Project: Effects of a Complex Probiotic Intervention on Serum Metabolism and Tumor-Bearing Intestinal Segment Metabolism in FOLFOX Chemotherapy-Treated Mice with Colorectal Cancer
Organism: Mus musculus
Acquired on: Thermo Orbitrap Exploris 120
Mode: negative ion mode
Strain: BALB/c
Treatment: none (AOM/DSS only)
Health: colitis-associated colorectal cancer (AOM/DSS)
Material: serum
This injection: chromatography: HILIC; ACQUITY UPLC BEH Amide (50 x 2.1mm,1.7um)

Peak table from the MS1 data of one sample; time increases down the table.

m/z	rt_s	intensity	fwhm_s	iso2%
1050.515	94	1.8e5	24	-
106.922	94	1.3e5	30	-
1025.512	94	1.2e5	12	-
1130.520	94	1.2e5	18	-
908.604	94	1.2e5	7	-
933.005	94	9.4e4	5	-
944.009	95	1.0e6	31	-
905.600	95	3.9e5	9	70
978.013	95	3.1e5	30	-
305.053	95	3.0e5	6	-
731.498	95	2.3e5	29	-
804.000	95	1.7e5	31	-
291.208	95	1.5e5	21	-
934.253	95	1.4e5	17	-
924.344	95	1.3e5	8	-
1174.765	95	1.2e5	8	-
827.581	95	9.9e4	4	-
606.326	95	1.3e5	7	-
1077.763	95	1.3e5	5	-
920.503	95	1.2e5	11	-
928.761	95	1.2e5	29	-
971.508	95	1.2e5	7	-
94.405	95	9.6e4	5	-
94.183	96	4.3e5	9	-
1012.259	96	2.5e5	17	-
94.294	96	2.2e5	12	-
93.959	96	2.0e5	12	-
1158.518	96	1.7e5	28	-
1146.767	96	1.3e5	5	-
1025.012	96	1.2e5	7	-
1009.266	96	1.2e5	6	-
1090.766	96	1.1e5	5	-
795.638	96	1.1e5	5	-
781.006	96	1.0e5	6	-
940.515	96	9.1e4	7	-
1014.680	97	4.7e5	31	-
1018.674	97	3.3e5	29	-
1079.013	97	2.5e5	30	-
197.021	97	2.1e5	39	-
729.500	97	1.9e5	29	-
903.258	97	1.9e5	29	-
1173.765	97	1.6e5	28	-
1013.758	97	1.5e5	27	-
837.634	97	1.4e5	7	-
798.659	97	1.3e5	11	-
1186.517	97	1.2e5	21	-
587.327	97	1.2e5	7	-
767.996	97	1.2e5	6	-
869.673	97	1.2e5	5	-
623.993	97	1.2e5	5	-
94.070	97	9.7e4	5	-
944.508	97	8.7e5	29	-
891.505	97	2.6e5	11	-
1172.267	97	2.4e5	15	-
922.578	97	1.1e5	7	-
820.334	97	1.1e5	5	-
317.224	98	2.3e5	22	-
1104.016	98	2.1e5	29	-
947.752	98	1.2e5	3	-
1011.011	98	1.1e5	9	-
1066.760	98	1.0e5	7	-
1030.350	98	1.0e5	5	-
931.258	99	3.2e5	29	-
1105.015	99	2.7e5	29	-
916.509	99	2.5e5	27	-
1010.263	99	2.0e5	29	-
1160.514	99	1.5e5	5	-
1053.508	99	1.2e5	3	-
1143.768	99	1.2e5	5	-
677.663	99	1.1e5	5	-
838.747	99	9.8e4	5	-
657.998	99	9.5e4	3	-
1063.763	99	1.6e5	26	-
1186.018	99	1.5e5	24	-
947.252	100	2.0e5	11	-
1132.014	100	9.1e4	3	-
945.007	101	9.3e5	30	-
222.025	101	8.0e5	3	-
946.505	101	6.9e5	30	-
1016.011	101	6.1e5	31	-
1016.677	101	4.8e5	31	-
116.035	101	3.1e5	13	-
144.969	101	3.0e5	32	-
1078.014	101	2.8e5	9	-
1080.511	101	2.1e5	5	-
319.240	101	2.0e5	21	-
786.332	101	1.9e5	5	-
933.256	101	1.9e5	29	-
931.006	101	1.4e5	7	-
172.097	101	1.8e6	2	-
221.029	101	1.4e6	3	-
81.948	101	1.1e6	3	-
117.055	101	1.1e6	3	-
579.388	101	8.9e5	2	-
71.014	101	7.4e5	3	-
70.946	101	5.6e5	31	-
149.045	101	4.5e5	12	-
1053.009	101	3.9e5	31	-
315.208	101	2.7e5	21	-
137.035	101	2.2e5	3	-
105.019	101	2.1e5	21	-
142.050	101	1.8e5	17	-
110.898	102	1.5e6	3	-
258.991	102	1.4e6	3	-
259.012	102	1.4e6	3	-
443.255	102	1.2e6	3	-
204.066	102	1.1e6	3	-
332.075	102	9.8e5	4	-
655.423	102	9.4e5	3	-
303.011	102	8.4e5	3	-
163.840	102	7.8e5	3	-
165.837	102	7.2e5	4	-
823.625	102	6.7e5	3	-
807.612	102	5.4e5	3	-
164.839	102	5.3e5	3	-
162.842	102	4.7e5	4	-
815.581	102	4.5e5	3	-
186.076	102	4.5e5	2	-
831.611	102	3.8e5	2	-
921.573	102	3.8e5	5	-
119.034	102	3.2e5	7	-
137.986	102	3.2e5	3	-
904.589	102	3.2e5	8	-
173.008	102	2.6e5	7	-
167.833	102	2.4e5	3	-
334.072	102	2.3e5	3	-
228.027	103	1.8e6	6	-
779.580	103	1.5e6	4	41
74.024	103	1.4e6	3	-
283.190	103	1.3e6	4	-
789.566	103	1.2e6	3	-
761.536	103	1.2e6	3	-
790.568	103	1.1e6	3	-
136.891	103	1.1e6	9	-
296.099	103	8.1e5	4	-
777.566	103	7.6e5	3	-
311.222	103	7.4e5	5	-
85.063	103	7.3e5	3	-
230.024	103	6.9e5	5	-
191.019	103	6.1e5	7	-
122.975	103	5.8e5	5	-
157.061	103	5.8e5	5	-
200.032	103	5.7e5	7	-
839.494	103	5.6e5	4	80
715.573	103	5.0e5	4	-
749.534	103	4.9e5	5	-
231.027	103	4.6e5	4	-
395.099	103	4.1e5	4	-
857.514	103	3.8e5	3	-
896.584	103	3.8e5	3	-
85.175	103	3.7e5	3	-
901.542	103	3.5e5	11	-
276.074	103	3.4e5	3	-
739.446	103	3.4e5	5	-
135.894	103	3.3e5	3	-
875.666	103	2.9e5	8	-
887.396	103	2.9e5	3	-
183.102	103	2.7e5	3	-
847.435	103	2.7e5	3	-
329.151	103	2.6e5	14	-
193.038	103	2.5e5	4	-
885.396	103	2.1e5	3	-
184.385	103	2.0e5	5	-
587.365	103	1.9e5	4	-
212.032	103	1.9e5	5	-
215.020	103	1.9e5	4	-
822.561	103	1.7e5	5	-
129.019	103	1.8e6	5	-
82.170	103	1.6e6	6	-
285.206	103	1.6e6	5	-
116.928	103	1.1e6	14	-
298.069	103	9.1e5	11	-
215.032	103	8.8e5	8	-
823.521	103	8.6e5	4	55
227.043	103	8.4e5	8	-
82.282	103	7.8e5	6	-
883.616	103	7.4e5	5	-
226.011	103	6.5e5	9	-
119.946	103	6.4e5	5	-
81.724	103	6.0e5	7	-
793.477	103	5.5e5	4	-
685.525	103	5.4e5	6	-
869.422	103	4.6e5	3	-
871.423	103	4.2e5	4	-
179.988	103	4.1e5	13	-
165.019	103	3.9e5	5	-
809.452	103	3.9e5	4	-
229.040	103	3.6e5	7	-
293.065	103	3.6e5	3	-
485.090	103	3.4e5	8	-
217.029	103	3.1e5	9	-
154.947	103	2.9e5	13	-
202.029	103	2.5e5	3	-
593.271	103	2.5e5	6	-
336.176	103	2.3e5	4	-
226.056	103	2.3e5	3	-
82.393	103	1.7e5	4	-
211.000	103	1.7e5	4	-
538.292	103	1.7e5	4	-
154.036	103	1.6e5	12	-
214.995	103	1.6e5	3	-
224.067	103	1.6e5	5	-
739.422	103	1.4e5	3	-
762.540	104	1.7e6	7	-
787.594	104	1.6e6	5	-
163.060	104	8.2e5	5	-
822.510	104	6.9e5	6	-
861.546	104	5.7e5	5	-
123.902	104	5.6e5	22	-
488.090	104	5.6e5	11	-
869.669	104	5.1e5	5	-
838.482	104	5.0e5	5	-
82.172	104	3.3e5	5	-
87.045	104	3.3e5	7	-
852.537	104	3.0e5	7	-
81.836	104	2.8e5	5	-
546.391	104	2.7e5	4	-
236.104	104	2.7e5	14	-
781.480	104	2.3e5	5	-
843.658	104	2.3e5	6	-
871.687	105	1.5e6	8	13
775.593	105	1.1e6	5	-
617.270	105	8.0e5	12	-
129.055	105	5.9e5	17	-
84.951	105	5.8e5	6	-
605.297	105	5.2e5	5	-
821.539	105	3.7e5	4	-
415.159	105	3.7e5	3	-
80.391	105	2.8e5	6	-
819.492	105	2.5e5	5	-
159.029	105	2.2e5	13	-
228.008	105	1.7e5	9	-
440.177	105	1.7e5	4	-
115.003	105	1.7e5	5	-
87.735	105	1.7e5	3	-
429.240	105	1.6e5	5	-
880.614	105	1.4e6	3	-
112.985	105	1.0e6	17	-
577.299	105	6.7e5	3	-
75.008	105	5.7e5	11	-
99.008	105	4.8e5	11	-
81.947	105	4.0e5	3	-
214.027	105	3.9e5	3	-
283.067	105	3.9e5	13	-
923.593	105	3.7e5	3	-
594.377	105	3.3e5	8	-
192.958	105	2.9e5	11	-
251.095	105	2.5e5	11	-
114.055	105	1.9e5	6	-
580.863	105	1.9e5	3	-
857.671	105	1.7e5	5	-
87.008	106	1.4e6	19	-
84.732	106	1.4e6	5	-
219.058	106	1.2e6	3	-
181.086	106	1.1e6	3	-
189.058	106	1.1e6	3	-
139.092	106	5.9e5	3	-
131.034	106	5.8e5	12	-
805.603	106	4.6e5	7	-
221.055	106	4.1e5	3	-
835.512	106	3.9e5	5	-
84.396	106	3.4e5	5	-
84.843	106	3.4e5	5	-
726.411	106	3.3e5	3	-
744.563	106	2.5e5	5	-
872.641	106	2.4e5	4	-
859.602	106	1.5e5	3	-
283.255	106	1.5e5	5	-
176.038	107	1.8e6	3	-
843.579	107	1.0e6	5	-
572.347	107	8.8e5	7	-
819.538	107	8.5e5	6	-
816.574	107	4.6e5	15	-
859.554	107	4.4e5	4	-
188.092	107	3.9e5	3	-
85.029	107	2.3e5	12	-
277.216	107	2.3e5	11	-
820.495	107	2.1e5	4	-
88.040	107	1.9e5	11	-
845.672	107	1.1e5	3	-
750.538	107	9.6e5	8	-
265.118	107	6.2e5	3	-
393.263	107	3.9e5	5	-
936.593	107	3.8e5	6	-
673.526	107	3.2e5	7	-
701.559	107	2.8e5	6	-
912.595	107	2.8e5	5	-
83.063	107	2.6e5	4	-
676.233	107	2.3e5	5	-
609.394	107	2.1e5	4	-
130.087	107	2.0e5	9	-
138.019	107	1.5e5	6	-
902.545	107	1.3e5	6	-
311.167	107	1.2e5	8	-
257.238	107	1.2e5	6	-
629.319	108	1.4e6	7	-
177.040	108	7.3e5	12	-
908.563	108	4.2e5	3	-
614.453	108	4.2e5	3	-
240.035	108	3.7e5	12	-
803.587	108	3.3e5	5	-
237.060	108	3.1e5	11	-
660.258	108	2.9e5	5	-
642.483	108	2.7e5	3	-
86.024	108	2.1e5	11	-
90.027	108	2.1e5	12	-
334.160	108	2.0e5	3	-
272.088	108	1.9e5	11	-
325.183	108	1.8e5	10	-
666.469	109	1.6e6	5	-
642.426	109	1.3e6	6	38
435.250	109	1.3e6	3	-
1101.656	109	1.1e6	3	58
457.235	109	1.0e6	3	-
115.040	109	9.9e5	7	-
618.288	109	7.3e5	4	-
636.258	109	6.7e5	5	39
158.060	109	6.7e5	19	-
632.264	109	6.0e5	5	74
542.322	109	5.2e5	3	-
587.357	109	4.9e5	5	-
607.335	109	4.8e5	9	-
193.050	109	4.7e5	4	-
614.275	109	3.8e5	4	-
119.016	109	3.7e5	5	-
643.310	109	3.5e5	5	-
481.234	109	3.5e5	5	-
463.281	109	3.4e5	3	-
187.097	109	3.2e5	4	-
76.970	109	3.2e5	5	-
624.386	109	3.1e5	3	-
652.232	109	2.8e5	5	-
938.607	109	2.6e5	5	-
211.108	109	2.6e5	12	-
628.408	109	2.4e5	5	-
669.445	109	2.3e5	4	-
144.045	109	1.7e5	7	-
1081.688	109	1.4e6	5	47
492.344	109	1.1e6	5	-
616.291	109	1.1e6	5	-
146.965	109	9.0e5	7	-
506.324	109	8.7e5	6	-
514.305	109	5.6e5	5	-
640.334	109	5.3e5	4	-
97.040	109	5.1e5	16	-
259.012	109	3.8e5	4	-
640.410	109	3.8e5	6	-
1125.714	109	3.5e5	3	-
1108.709	109	3.4e5	4	-
641.414	109	2.8e5	5	-
1128.672	109	2.7e5	3	-
659.282	109	2.3e5	3	-
576.284	109	2.2e5	3	-
139.037	109	2.2e5	3	-
642.333	109	1.9e5	4	-
440.176	109	1.7e5	5	-
522.356	109	1.6e5	3	-
1079.668	110	1.6e6	4	-
433.235	110	1.6e6	3	-
293.175	110	1.1e6	21	-
664.452	110	4.9e5	5	-
235.972	110	4.3e5	16	-
652.454	110	3.7e5	5	-
571.335	110	3.5e5	5	-
116.972	110	3.3e5	11	-
131.071	110	3.2e5	3	-
325.078	110	2.9e5	5	-
865.650	110	2.3e5	5	-
656.308	110	2.2e5	8	-
121.029	110	1.9e5	11	-
112.051	110	1.8e5	9	-
544.316	111	1.4e6	5	40
256.235	111	1.3e6	85	-
1101.710	111	1.1e6	3	-
1075.632	111	1.1e6	5	-
538.350	111	1.0e6	5	-
614.394	111	8.2e5	5	34
612.259	111	7.9e5	5	51
273.169	111	5.3e5	4	-
628.232	111	4.8e5	4	-
662.361	111	4.6e5	5	-
182.012	111	4.3e5	3	-
161.045	111	4.3e5	12	-
612.384	111	3.9e5	6	-
652.277	111	3.6e5	4	-
889.697	111	2.9e5	4	-
630.228	111	2.6e5	3	-
655.250	111	2.3e5	3	-
1047.637	111	2.0e5	5	-
162.982	111	1.7e5	5	-
1053.658	111	1.8e6	5	36
638.438	111	1.6e6	5	-
660.347	111	1.2e6	4	-
409.234	111	9.5e5	5	-
201.025	111	8.9e5	11	-
1099.693	111	7.1e5	4	-
262.059	111	6.7e5	4	-
588.258	111	6.7e5	3	-
636.303	111	6.6e5	4	-
676.321	111	5.3e5	4	-
